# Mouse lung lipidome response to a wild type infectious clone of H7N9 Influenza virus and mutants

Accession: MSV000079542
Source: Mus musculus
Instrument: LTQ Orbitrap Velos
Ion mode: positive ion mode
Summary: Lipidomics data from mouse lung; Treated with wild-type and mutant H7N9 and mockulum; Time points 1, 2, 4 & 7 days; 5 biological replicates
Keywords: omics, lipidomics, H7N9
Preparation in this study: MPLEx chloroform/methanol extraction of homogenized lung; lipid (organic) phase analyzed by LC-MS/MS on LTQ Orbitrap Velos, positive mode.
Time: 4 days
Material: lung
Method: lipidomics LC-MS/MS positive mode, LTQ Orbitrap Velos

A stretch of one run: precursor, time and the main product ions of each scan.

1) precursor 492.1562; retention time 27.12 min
447.3079 [1000]
474.3622 [232]
473.3712 [67]
429.3025 [53]
141.0936 [49]
338.3170 [36]
475.3189 [36]
289.1989 [31]
431.9883 [28]
342.1689 [22]
448.2125 [19]
434.2141 [18]
362.2315 [15]
250.9815 [12]
411.2690 [12]
456.3820 [11]
483.5197 [10]
436.1792 [10]

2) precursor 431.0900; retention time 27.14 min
361.0259 [1000]
343.0154 [676]
98.9842 [477]
149.0449 [281]
431.0872 [185]
359.0282 [160]
208.9528 [157]
360.0290 [140]
342.0181 [119]
341.0174 [116]
311.2942 [104]
151.0415 [92]
210.9500 [79]
167.0555 [57]
326.9850 [38]
225.0426 [37]
150.0439 [33]
320.9186 [25]
169.0523 [24]
227.0401 [21]
345.0020 [19]
312.2982 [18]
147.0657 [17]
318.9255 [15]
226.0421 [11]
344.9682 [10]

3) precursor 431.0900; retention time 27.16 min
343.0049 [1000]
320.8628 [157]
342.0133 [156]
340.9907 [145]
415.0213 [91]
318.9014 [87]
311.2755 [72]
413.3502 [30]
360.8766 [29]
237.0694 [24]
312.2750 [19]
208.9672 [17]
385.3519 [12]
386.2636 [12]
321.7376 [10]

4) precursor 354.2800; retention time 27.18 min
103.0627 [1000]
175.0683 [751]
337.2278 [333]
266.9980 [235]
309.1469 [51]
318.2151 [24]
285.0555 [21]
294.1322 [17]
339.1162 [16]
118.9186 [11]

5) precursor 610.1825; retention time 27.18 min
355.0695 [1000]
221.0841 [297]
285.0096 [288]
299.0616 [203]
281.0511 [173]
149.0447 [167]
400.9843 [133]
239.0945 [130]
415.0355 [100]
418.9945 [74]
266.9988 [52]
344.9752 [50]
167.0549 [32]
225.0428 [29]
373.0801 [16]
184.0738 [14]
268.9791 [14]
326.9664 [12]
425.3273 [12]
489.0545 [12]
147.0653 [12]

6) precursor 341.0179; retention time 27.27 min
323.2606 [1000]
324.9237 [464]
326.0049 [387]
299.2557 [267]
285.2723 [230]
296.3076 [189]
297.1235 [155]
298.3596 [151]
267.2912 [140]
295.3046 [134]
305.1847 [107]
282.2238 [107]
283.0295 [103]
322.2999 [100]
300.2986 [89]
277.8175 [89]
209.9783 [84]
263.1435 [83]
123.0463 [80]
197.0142 [79]
137.1687 [73]
167.1557 [69]
240.9672 [67]
280.1902 [61]
255.1174 [58]
191.2165 [57]
253.1880 [56]
265.0663 [51]

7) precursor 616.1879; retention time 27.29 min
599.4779 [1000]
598.5152 [711]
553.2385 [689]
607.2380 [415]
597.6368 [349]
557.4361 [301]
392.3961 [292]
558.5173 [243]
571.4504 [225]
535.4333 [220]
518.4070 [198]
572.4679 [188]
495.4374 [185]
403.2348 [177]
556.1242 [169]
513.0912 [166]
580.7962 [156]
540.2409 [153]
267.1729 [144]
581.4515 [143]
517.4567 [141]
607.9761 [139]
277.3332 [133]
570.6869 [133]
196.0645 [127]
573.3430 [122]
586.5751 [119]
497.2628 [117]

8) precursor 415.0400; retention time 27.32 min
326.9597 [1000]
397.2954 [223]
354.9768 [146]
369.1471 [142]
370.1825 [134]
374.3689 [117]
398.2658 [73]
352.3062 [64]
327.9264 [59]
373.3610 [58]
227.2359 [56]
351.3800 [47]
267.2557 [46]
255.0732 [39]
345.0814 [34]
371.2178 [32]
297.2895 [31]
333.2253 [31]
312.3512 [30]
315.2482 [29]
283.2280 [26]
176.1019 [23]
185.1578 [23]
387.3727 [23]
211.1373 [22]
357.2474 [22]
378.3467 [21]
379.2563 [19]

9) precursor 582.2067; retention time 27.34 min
371.0417 [1000]
519.2004 [291]
537.3542 [123]
526.2149 [90]
564.2832 [68]
223.0621 [61]
355.0564 [58]
477.2422 [45]
536.6182 [42]
445.1784 [41]
565.4858 [34]
524.3113 [32]
439.3305 [30]
433.1540 [27]
521.4444 [26]
501.4243 [24]
297.0585 [20]
525.1970 [20]
546.3430 [19]
255.1019 [19]
371.7695 [18]
522.3231 [16]
417.0820 [16]
497.1005 [15]
503.3614 [14]
566.2170 [13]
429.1467 [13]
552.1774 [12]

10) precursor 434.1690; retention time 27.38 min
385.1333 [1000]
416.9920 [335]
237.0707 [305]
322.9057 [32]
346.0440 [24]
389.1801 [23]
415.2864 [19]
311.2007 [16]
371.2271 [15]
345.1667 [12]
343.9833 [11]
418.1720 [10]

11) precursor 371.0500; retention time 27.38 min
195.0358 [1000]
116.9680 [149]
329.0072 [111]
310.9967 [100]
268.9496 [79]
371.0547 [57]
353.0435 [42]
159.0146 [29]
192.8972 [24]
118.9837 [21]
252.9550 [18]
355.0693 [17]
161.0305 [17]
295.0014 [13]
285.0096 [13]
237.0826 [11]

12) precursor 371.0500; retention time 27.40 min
328.9528 [1000]
355.0550 [810]
259.1303 [462]
353.1000 [288]
194.9980 [225]
128.9614 [203]
310.9399 [158]
241.0684 [144]
294.9474 [135]
146.9868 [124]
111.0456 [55]
268.2764 [41]
326.1856 [41]
354.2497 [40]
352.2488 [38]
325.1877 [28]
356.1344 [26]
269.0497 [26]
237.1454 [25]
282.9933 [25]
203.0544 [24]
330.1677 [24]
313.1136 [23]
271.2449 [23]
309.2976 [20]
161.0315 [20]
312.0347 [17]
259.9749 [15]

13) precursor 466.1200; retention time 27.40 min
294.3152 [1000]
312.3257 [499]
448.3181 [322]
392.2920 [141]
155.0103 [37]
100.1125 [30]
198.0528 [19]
281.8223 [16]
258.9169 [13]
365.0342 [13]
446.3867 [13]
170.1241 [12]
402.2620 [12]
272.8748 [12]
146.1457 [11]
265.2719 [11]

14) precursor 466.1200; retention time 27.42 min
448.3275 [1000]
312.3054 [250]
449.2720 [126]
421.3448 [121]
447.4084 [60]
403.2838 [52]
294.3447 [39]
423.3484 [24]
406.3140 [22]
392.0686 [22]
405.2923 [18]
113.0880 [13]
157.1122 [13]
407.3890 [12]
430.1820 [12]
344.9252 [12]
385.1779 [12]
431.3152 [11]
313.1077 [11]
377.3908 [11]
408.2331 [10]

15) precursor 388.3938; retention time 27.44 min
388.3972 [1000]
343.1462 [161]
325.1888 [125]
371.2300 [93]
370.3145 [48]
163.0333 [37]
285.2206 [23]
165.0360 [22]
164.0040 [22]
123.1330 [17]
267.1876 [17]
330.9410 [11]
207.1058 [11]
329.3424 [10]
138.9270 [10]
166.0513 [10]
307.2779 [9]
352.2047 [8]
283.1920 [7]
372.2413 [7]
353.1537 [7]
229.2041 [7]
299.1306 [6]
326.0208 [6]
255.1754 [6]
344.3065 [6]
298.3037 [6]
247.0580 [5]

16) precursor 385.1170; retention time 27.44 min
163.0602 [1000]
324.3257 [359]
149.0447 [265]
181.0707 [260]
299.0614 [224]
281.0508 [213]
167.0550 [57]
297.0455 [55]
237.0787 [49]
103.0753 [29]
95.0855 [22]
109.0647 [15]
97.0647 [13]
147.0662 [13]
101.0594 [11]

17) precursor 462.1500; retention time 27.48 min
445.1295 [1000]
399.2849 [213]
417.3470 [149]
444.4660 [124]
341.3740 [27]
453.7511 [26]
402.1953 [25]
381.3140 [24]
123.1175 [20]
427.3398 [19]
404.2574 [19]
337.3015 [17]
445.9496 [17]
365.2941 [16]
416.4033 [16]
385.1082 [15]
213.2337 [15]
100.1267 [15]
169.0174 [14]
319.2946 [12]
141.1414 [11]
426.4002 [11]
430.3468 [11]
388.2662 [10]

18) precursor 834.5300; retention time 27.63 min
649.5660 [1000]
747.5829 [988]
748.5636 [150]
816.7363 [142]
627.6110 [137]
207.9877 [75]
736.6855 [60]
355.1708 [45]
775.6598 [43]
357.0953 [41]
790.6090 [40]
650.6906 [34]
746.7837 [28]
693.5323 [28]
184.0830 [27]
505.2477 [21]
789.5011 [21]
281.1203 [19]
798.1844 [16]
774.6659 [16]
737.6638 [16]
771.6326 [16]
356.0846 [15]
798.8143 [15]
530.4613 [14]
378.3540 [14]
667.7565 [13]
780.7841 [13]

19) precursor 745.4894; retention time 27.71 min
700.4331 [1000]
644.4507 [972]
191.1170 [582]
532.2239 [374]
410.2387 [289]
588.4754 [265]
643.3801 [90]
727.5586 [89]
508.4165 [84]
647.6882 [69]
699.1647 [67]
452.3264 [60]
728.5651 [54]
604.6890 [51]
325.2505 [41]
685.5016 [39]
466.3598 [38]
587.7456 [38]
163.1382 [38]
621.3301 [31]
599.5762 [29]
661.0143 [25]
561.4602 [24]
509.0810 [23]
555.3104 [23]
530.5531 [23]
651.5012 [23]
461.2698 [22]

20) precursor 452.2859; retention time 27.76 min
407.2220 [1000]
434.3300 [279]
435.2853 [172]
389.2819 [149]
392.1161 [66]
258.2101 [65]
394.1332 [57]
406.4988 [39]
417.4512 [35]
225.2388 [25]
408.1958 [24]
394.9688 [21]
191.1160 [21]
123.1267 [20]
164.0025 [20]
378.3007 [19]
337.2031 [19]
181.0643 [17]
292.0658 [15]
396.3253 [15]
239.1276 [13]
279.0310 [12]
365.1886 [12]
298.1764 [12]
380.2746 [12]
367.1162 [11]
335.0680 [11]
207.0937 [11]

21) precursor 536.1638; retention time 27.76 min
299.0619 [1000]
281.0512 [825]
149.0448 [610]
415.0367 [498]
344.9763 [228]
359.0286 [160]
221.0841 [133]
341.0177 [119]
223.0635 [108]
167.0554 [106]
326.9658 [82]
147.0656 [57]
239.0947 [48]
225.0427 [44]
503.1082 [28]
355.0708 [26]
104.1071 [17]
297.0814 [14]
283.0290 [12]
100.1125 [11]

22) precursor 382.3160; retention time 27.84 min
103.0369 [1000]
175.0573 [480]
364.2152 [308]
337.1140 [281]
365.2408 [93]
382.3146 [54]
322.2672 [33]
101.1058 [21]
222.1136 [21]
87.0756 [20]
346.2557 [20]
311.2144 [20]
324.2417 [18]
139.1148 [18]
123.0640 [17]
118.9485 [17]
191.1602 [17]
220.1564 [15]
284.2673 [14]
319.1691 [14]
340.1506 [13]
347.2290 [13]
115.1516 [12]
325.0909 [11]
291.3088 [11]
323.2390 [11]

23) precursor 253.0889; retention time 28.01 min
235.1440 [1000]
210.9746 [960]
195.0761 [560]
217.2220 [270]
193.0713 [190]
207.1647 [149]
197.0943 [148]
179.1897 [104]
209.0981 [99]
225.2154 [94]
169.1190 [88]
177.1172 [80]
137.1187 [75]
123.1096 [72]
141.0595 [68]
109.1205 [61]
175.0628 [52]
95.0517 [47]
119.0700 [42]
113.0150 [39]
127.1293 [37]
208.2056 [31]
133.0666 [30]
183.1243 [29]
135.1451 [29]
153.0302 [25]
139.0124 [24]
97.0828 [23]

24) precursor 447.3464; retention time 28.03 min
289.0172 [1000]
141.0312 [728]
431.0895 [606]
307.1938 [348]
429.2336 [233]
99.0485 [138]
430.3532 [82]
402.1859 [71]
387.3924 [70]
384.2206 [64]
148.9982 [59]
403.2305 [54]
389.2607 [43]
342.6940 [41]
411.4145 [37]
388.2978 [35]
431.8549 [32]
123.0476 [29]
386.7527 [25]
233.1502 [21]
302.8816 [20]
230.9264 [18]
317.1965 [17]
294.3386 [17]
412.2325 [16]
383.2988 [15]
169.1708 [15]
313.0853 [15]

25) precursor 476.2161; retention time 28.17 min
371.0215 [1000]
458.3971 [730]
459.3911 [610]
431.2745 [564]
416.3554 [361]
413.2480 [357]
326.9756 [323]
355.1233 [226]
340.8546 [193]
420.3293 [154]
346.2953 [138]
395.2627 [123]
441.3465 [116]
457.5543 [103]
430.3531 [92]
392.1237 [91]
353.3009 [80]
402.3311 [80]
181.1644 [79]
232.1652 [78]
280.9772 [74]
368.8871 [73]
386.3078 [69]
373.2352 [69]
299.0939 [68]
418.4553 [67]
415.7076 [67]
239.1236 [63]

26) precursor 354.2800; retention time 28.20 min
103.0276 [1000]
175.0250 [695]
337.1642 [347]
266.9399 [154]
336.2120 [130]
309.2165 [80]
318.2134 [20]
337.8389 [18]
296.2324 [15]
294.0873 [12]
192.1296 [11]
291.1271 [11]
339.1924 [11]

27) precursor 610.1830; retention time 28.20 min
355.0694 [1000]
221.0839 [277]
285.0095 [269]
299.0615 [181]
281.0508 [164]
149.0447 [163]
239.0946 [120]
400.9836 [117]
415.0362 [109]
418.9945 [62]
266.9987 [45]
344.9761 [42]
311.2934 [40]
167.0547 [29]
184.0723 [21]
225.0426 [21]
373.0810 [15]
326.9644 [15]
268.9787 [14]
489.0581 [11]
341.0170 [11]

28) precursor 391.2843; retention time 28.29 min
148.9947 [1000]
279.1431 [842]
113.1194 [316]
167.0083 [223]
261.0608 [208]
373.2974 [139]
280.0193 [29]
233.1920 [22]
251.1782 [17]
328.3511 [17]
345.3791 [17]
277.8715 [15]
333.1733 [14]
374.2851 [12]
263.2292 [12]
331.2496 [11]
309.0460 [11]
355.4338 [11]
209.2420 [10]

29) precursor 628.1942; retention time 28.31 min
371.0648 [1000]
341.2793 [521]
223.0222 [421]
445.1109 [359]
593.1749 [255]
355.0381 [186]
610.8191 [181]
342.2078 [114]
609.6933 [74]
206.9888 [68]
389.0775 [52]
592.4852 [50]
611.6710 [40]
269.2457 [36]
241.0848 [33]
297.0418 [31]
583.5052 [30]
577.2305 [24]
568.3888 [22]
433.1530 [21]
563.6075 [21]
281.0001 [20]
565.5133 [19]
547.5402 [17]
523.4824 [16]
582.5031 [16]
564.7109 [15]
585.7275 [15]

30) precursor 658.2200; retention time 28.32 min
373.0678 [1000]
371.0858 [545]
447.0926 [449]
372.0909 [383]
595.0448 [349]
357.0335 [329]
222.9896 [235]
355.0679 [211]
356.0576 [149]
446.1181 [143]
224.9894 [141]
445.0985 [133]
223.9996 [94]
206.9772 [86]
208.9463 [45]
431.0632 [44]
297.0221 [36]
299.0260 [32]
207.9515 [30]
391.0764 [24]
298.1129 [23]
579.1270 [20]
388.9980 [19]
281.0659 [18]
283.0130 [16]
241.0720 [14]
390.0952 [14]
374.0555 [13]
